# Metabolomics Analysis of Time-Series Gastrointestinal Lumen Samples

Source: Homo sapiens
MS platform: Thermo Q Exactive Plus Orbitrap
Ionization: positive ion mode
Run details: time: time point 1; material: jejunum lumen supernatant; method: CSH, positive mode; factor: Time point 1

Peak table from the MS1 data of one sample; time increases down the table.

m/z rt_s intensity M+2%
327.2905 79 8.6e4 -
343.3331 80 1.2e5 -
471.3811 80 1.0e5 -
298.2751 80 9.5e4 -
320.2573 80 9.5e4 -
158.0198 80 7.3e4 -
196.1200 81 9.0e4 -
196.2223 81 8.4e4 -
214.1506 82 3.5e5 -
159.0270 82 8.0e4 -
291.2329 83 7.5e4 -
214.1130 84 1.3e5 -
313.2162 84 8.2e4 -
260.1520 84 9.5e4 -
415.2129 84 8.9e4 -
414.8699 85 7.6e4 -
471.3813 85 1.1e5 -
332.3325 86 1.5e5 -
230.1411 86 8.8e4 -
198.2385 86 7.2e4 -
434.0184 86 9.4e4 -
302.3065 86 7.5e4 -
198.2360 86 7.4e4 -
252.0467 87 1.4e5 -
499.3047 87 7.6e4 -
346.8821 87 1.4e5 -
246.2438 88 8.7e4 -
522.3572 88 8.4e4 -
213.2330 88 7.6e4 -
158.0348 89 7.9e4 -
158.0355 89 9.7e4 -
510.2770 90 2.4e5 -
198.1967 90 1.2e5 -
394.3177 90 1.0e5 -
183.1944 90 9.2e4 -
214.1477 90 4.8e5 -
318.2651 90 1.1e5 -
158.0647 90 7.3e4 -
480.3103 90 7.6e4 -
220.9352 91 3.3e5 -
213.2285 91 1.2e5 -
329.2124 91 1.1e5 -
273.2069 91 9.7e4 -
198.1773 91 2.3e5 -
196.1619 91 1.6e5 -
214.1167 92 9.2e4 -
352.2471 94 4.7e5 -
374.3026 94 1.7e5 -
431.3857 94 1.0e5 -
304.8958 94 7.5e4 -
170.1181 94 2.6e5 -
172.1338 94 1.9e5 -
214.1129 94 1.6e5 -
417.3702 94 1.5e5 -
153.0916 94 1.2e5 -
448.2921 94 1.1e5 -
135.0809 94 1.0e5 -
403.2343 94 9.3e4 -
198.1344 94 7.3e4 -
425.2162 95 7.6e4 -
214.1501 95 4.8e5 -
214.0282 95 1.1e5 -
197.1683 95 8.8e4 -
158.0199 95 8.2e4 -
196.2226 95 7.9e4 -
280.8911 95 7.8e4 -
392.8821 95 7.7e4 -
380.2598 96 1.6e5 -
522.3572 96 9.9e4 -
214.1211 96 8.2e4 -
398.8990 96 7.9e4 -
215.1057 96 7.8e4 -
214.9577 96 1.2e5 -
214.0339 97 4.9e5 -
634.4549 97 1.2e5 -
460.8697 97 1.1e5 -
214.0642 97 1.1e5 -
381.2630 97 1.0e5 -
196.1191 97 9.4e4 -
424.8983 97 1.2e5 -
546.4022 97 4.2e5 -
590.4289 97 2.3e5 -
326.2702 97 1.1e5 -
576.3800 97 8.1e4 -
496.4224 97 7.6e4 -
398.3278 98 4.7e5 -
419.2782 98 2.1e5 -
375.2519 98 1.7e5 -
480.3104 98 1.5e5 -
354.3015 98 1.2e5 -
486.3807 98 2.2e5 -
397.2959 98 2.0e5 -
331.2258 98 8.1e4 -
159.0271 99 8.8e4 -
456.8579 99 7.5e4 -
532.3391 99 1.4e5 -
540.4489 99 9.3e4 -
196.2192 99 8.9e4 -
430.9157 99 8.2e4 -
198.1968 100 1.2e5 -
